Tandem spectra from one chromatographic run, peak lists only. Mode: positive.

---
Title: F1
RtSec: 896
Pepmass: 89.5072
peak_mz: [77.0011, 77.9987, 82.9966, 86.0068, 87.0042]
I: [1, 9, 2, 7, 100]

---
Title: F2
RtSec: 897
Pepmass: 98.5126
peak_mz: [77.9993, 82.9968, 86.0072, 87.0046, 88.0059, 90.9480, 95.0127, 96.0098, 97.0100]
I: [14, 1, 4, 100, 2, 5, 1, 40, 3]

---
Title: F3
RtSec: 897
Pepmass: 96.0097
peak_mz: [74.9366, 77.0018, 77.9978, 81.9366, 82.9984, 86.0068, 87.0047, 87.9677, 88.9538, 90.9463, 91.9519, 93.0220, 96.0099]
I: [2, 5, 3, 7, 2, 51, 100, 2, 2, 15, 3, 2, 43]

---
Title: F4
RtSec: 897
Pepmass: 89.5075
peak_mz: [77.9993, 79.0168, 86.0070, 87.0045, 88.0048]
I: [7, 2, 7, 100, 7]

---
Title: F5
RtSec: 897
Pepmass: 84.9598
peak_mz: [78.0005, 81.9396, 82.9982, 83.0151, 84.9603]
I: [21, 12, 18, 24, 100]

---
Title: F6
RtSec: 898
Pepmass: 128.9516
peak_mz: [77.9980, 85.9425, 86.0097, 86.9464, 87.0051, 87.9533, 88.0034, 90.9479, 96.0126, 97.0100, 100.9426, 100.9593, 105.9986, 107.0038, 110.0196, 110.9777, 111.9684, 112.9575, 113.9653, 114.9539, 114.9697, 115.9410, 116.9712, 117.0053, 117.9802, 118.9680, 126.9788, 128.9523]
I: [14, 16, 18, 13, 85, 13, 16, 85, 42, 16, 16, 19, 14, 14, 15, 26, 41, 55, 39, 14, 35, 14, 76, 64, 20, 69, 41, 100]

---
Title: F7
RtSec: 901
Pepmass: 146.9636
peak_mz: [84.0445, 84.9583, 98.0194, 100.9384, 104.0068, 104.9483, 105.8504, 108.9142, 115.9706, 117.9626, 118.9420, 118.9662, 119.9724, 121.0618, 121.9657, 122.0179, 122.9709, 123.9648, 126.0343, 130.0075, 131.9740, 133.9588, 135.9431, 139.0838, 141.0171, 144.9811]
I: [7, 9, 6, 11, 30, 27, 5, 11, 11, 11, 8, 9, 11, 11, 100, 41, 25, 55, 19, 8, 38, 10, 13, 12, 16, 11]

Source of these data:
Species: Mus musculus
Acquired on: Bruker impact HD (Q-TOF)
Study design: Untargeted metabolomics of maternal and fetal samples from mice at embryonic day 15.5 in a maternal immune stimulation (MIA) pregnancy model.
Time: embryonic day 15.5
Study: Maternal and fetal metabolites during MIA (mosue) E15.5
Keywords: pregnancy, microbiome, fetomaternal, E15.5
